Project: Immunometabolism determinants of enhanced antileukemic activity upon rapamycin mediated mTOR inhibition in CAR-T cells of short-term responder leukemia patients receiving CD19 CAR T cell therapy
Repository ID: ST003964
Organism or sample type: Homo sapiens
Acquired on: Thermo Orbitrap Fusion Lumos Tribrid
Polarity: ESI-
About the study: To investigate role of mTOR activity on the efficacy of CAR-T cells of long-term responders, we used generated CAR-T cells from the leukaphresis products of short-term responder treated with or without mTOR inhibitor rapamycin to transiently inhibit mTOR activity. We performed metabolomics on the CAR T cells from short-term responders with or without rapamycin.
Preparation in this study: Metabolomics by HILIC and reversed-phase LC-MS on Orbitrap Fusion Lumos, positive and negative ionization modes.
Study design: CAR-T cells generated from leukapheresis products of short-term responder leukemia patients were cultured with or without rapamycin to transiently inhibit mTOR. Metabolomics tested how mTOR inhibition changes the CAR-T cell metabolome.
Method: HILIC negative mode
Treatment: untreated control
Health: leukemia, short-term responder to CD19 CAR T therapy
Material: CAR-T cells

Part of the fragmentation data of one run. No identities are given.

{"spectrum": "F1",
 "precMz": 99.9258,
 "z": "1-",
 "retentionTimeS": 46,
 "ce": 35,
 "peaks": [[59.0136, 100], [99.9255, 2]]}

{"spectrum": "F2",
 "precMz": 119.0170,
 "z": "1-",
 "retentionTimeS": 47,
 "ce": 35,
 "peaks": [[59.0136, 100]]}

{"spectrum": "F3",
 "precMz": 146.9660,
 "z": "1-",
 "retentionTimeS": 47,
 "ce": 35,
 "peaks": [[61.9881, 100]]}

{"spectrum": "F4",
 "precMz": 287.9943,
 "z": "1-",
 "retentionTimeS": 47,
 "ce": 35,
 "peaks": [[59.0136, 100], [143.9517, 4], [203.9727, 4], [227.9728, 2]]}

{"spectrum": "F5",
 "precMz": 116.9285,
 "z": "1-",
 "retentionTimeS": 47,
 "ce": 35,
 "peaks": [[99.9255, 100], [116.9283, 55]]}

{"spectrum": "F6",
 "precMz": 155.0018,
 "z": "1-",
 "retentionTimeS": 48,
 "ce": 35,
 "peaks": [[59.0136, 100]]}

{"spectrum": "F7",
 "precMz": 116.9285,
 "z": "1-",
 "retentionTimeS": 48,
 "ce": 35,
 "peaks": [[59.0135, 5], [100.9256, 100]]}

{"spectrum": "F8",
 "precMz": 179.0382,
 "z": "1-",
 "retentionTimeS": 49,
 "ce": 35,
 "peaks": [[59.0136, 100], [92.0265, 5]]}

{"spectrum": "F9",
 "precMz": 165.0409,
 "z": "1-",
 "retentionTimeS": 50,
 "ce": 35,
 "peaks": [[41.9983, 5], [49.0587, 2], [50.0040, 2], [59.9671, 6], [74.9905, 83], [91.0218, 31], [92.0265, 12], [93.0011, 51], [93.0343, 7], [95.1155, 2], [109.0413, 2], [121.0292, 18], [121.0404, 2], [137.9249, 2], [149.0092, 100], [150.9885, 2], [165.0405, 10]]}

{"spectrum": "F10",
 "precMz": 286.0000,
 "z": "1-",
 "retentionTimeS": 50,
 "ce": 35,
 "peaks": [[59.0136, 100], [116.9283, 3], [141.9572, 3], [142.9438, 2], [201.9782, 3], [225.9783, 2]]}

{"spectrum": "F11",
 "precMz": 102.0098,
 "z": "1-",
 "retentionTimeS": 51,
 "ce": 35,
 "peaks": [[41.9982, 100], [59.0136, 6]]}

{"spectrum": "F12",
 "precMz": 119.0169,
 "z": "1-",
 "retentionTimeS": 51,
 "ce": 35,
 "peaks": [[59.0136, 100]]}

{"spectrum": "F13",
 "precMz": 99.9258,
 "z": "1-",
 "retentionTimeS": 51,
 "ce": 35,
 "peaks": [[59.0136, 100]]}

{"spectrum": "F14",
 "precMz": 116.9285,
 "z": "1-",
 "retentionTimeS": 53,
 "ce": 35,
 "peaks": [[99.9255, 100], [116.9282, 56]]}

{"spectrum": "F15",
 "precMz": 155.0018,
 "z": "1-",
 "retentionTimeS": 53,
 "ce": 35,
 "peaks": [[59.0136, 100]]}

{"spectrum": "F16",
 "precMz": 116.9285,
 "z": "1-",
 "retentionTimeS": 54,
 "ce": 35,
 "peaks": [[59.0135, 5], [100.9256, 100]]}

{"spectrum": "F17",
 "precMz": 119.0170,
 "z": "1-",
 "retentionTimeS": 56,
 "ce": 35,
 "peaks": [[59.0136, 100]]}

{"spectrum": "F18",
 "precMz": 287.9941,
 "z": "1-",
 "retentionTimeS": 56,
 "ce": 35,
 "peaks": [[59.0136, 100], [143.9516, 4], [203.9727, 4], [227.9728, 2]]}

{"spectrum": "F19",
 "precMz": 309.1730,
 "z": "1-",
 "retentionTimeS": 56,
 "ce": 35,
 "peaks": [[79.9570, 9], [95.9519, 3], [96.9597, 100], [122.9754, 4], [151.0397, 3], [152.0838, 11], [209.1540, 5], [309.1733, 29]]}

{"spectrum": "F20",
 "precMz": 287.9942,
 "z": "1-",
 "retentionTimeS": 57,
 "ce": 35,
 "peaks": [[59.0136, 100], [60.0169, 13], [144.9518, 2], [204.9735, 2]]}

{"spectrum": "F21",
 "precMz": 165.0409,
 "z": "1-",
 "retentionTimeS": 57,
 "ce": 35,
 "peaks": [[59.9670, 6], [73.0113, 3], [74.9905, 96], [91.0219, 28], [93.0011, 48], [121.0294, 2], [149.0094, 100], [150.9887, 2], [165.0407, 12]]}

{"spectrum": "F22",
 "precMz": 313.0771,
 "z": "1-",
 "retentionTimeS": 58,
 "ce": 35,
 "peaks": [[74.9905, 20], [91.0218, 100], [93.0011, 13]]}

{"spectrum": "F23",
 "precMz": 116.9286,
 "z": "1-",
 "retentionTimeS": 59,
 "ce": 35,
 "peaks": [[99.9255, 100], [116.9282, 56]]}

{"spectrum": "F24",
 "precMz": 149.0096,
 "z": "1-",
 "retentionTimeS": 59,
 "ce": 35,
 "peaks": [[59.9670, 9], [74.9905, 100], [93.0011, 54], [149.0091, 63]]}

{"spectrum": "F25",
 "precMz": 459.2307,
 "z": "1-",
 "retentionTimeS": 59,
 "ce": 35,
 "peaks": [[78.9589, 10], [191.1075, 100], [192.1108, 5], [253.0631, 9], [459.2299, 66]]}

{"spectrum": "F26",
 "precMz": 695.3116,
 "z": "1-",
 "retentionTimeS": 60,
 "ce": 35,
 "peaks": [[78.9587, 100], [149.0007, 2], [205.1590, 11], [206.1624, 6], [285.1251, 9], [286.1291, 6], [355.1679, 3], [397.1781, 3], [427.1882, 8], [428.1918, 10], [447.1333, 9], [448.1367, 7], [654.3042, 14], [695.3109, 47]]}

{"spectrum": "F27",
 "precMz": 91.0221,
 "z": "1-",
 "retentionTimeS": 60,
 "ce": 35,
 "peaks": [[59.9670, 79], [74.9905, 100], [91.0218, 17]]}

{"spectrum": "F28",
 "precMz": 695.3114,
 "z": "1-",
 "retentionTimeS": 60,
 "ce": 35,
 "peaks": [[68.0524, 7], [78.9587, 100], [125.8435, 6], [205.1589, 11], [285.1262, 9], [291.2645, 6], [418.7858, 7], [664.4462, 7]]}

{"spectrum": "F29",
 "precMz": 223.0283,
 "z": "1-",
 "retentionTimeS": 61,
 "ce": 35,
 "peaks": [[59.0135, 5], [59.9669, 6], [60.9666, 3], [74.9904, 100], [75.9900, 38], [75.9938, 7], [93.0009, 54], [94.0005, 19], [94.0043, 5], [123.9016, 7], [125.8994, 5], [126.0558, 3], [149.0090, 18], [150.0086, 26], [207.9966, 6]]}

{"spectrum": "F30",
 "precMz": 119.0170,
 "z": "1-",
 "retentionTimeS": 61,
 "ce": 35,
 "peaks": [[59.0136, 100]]}
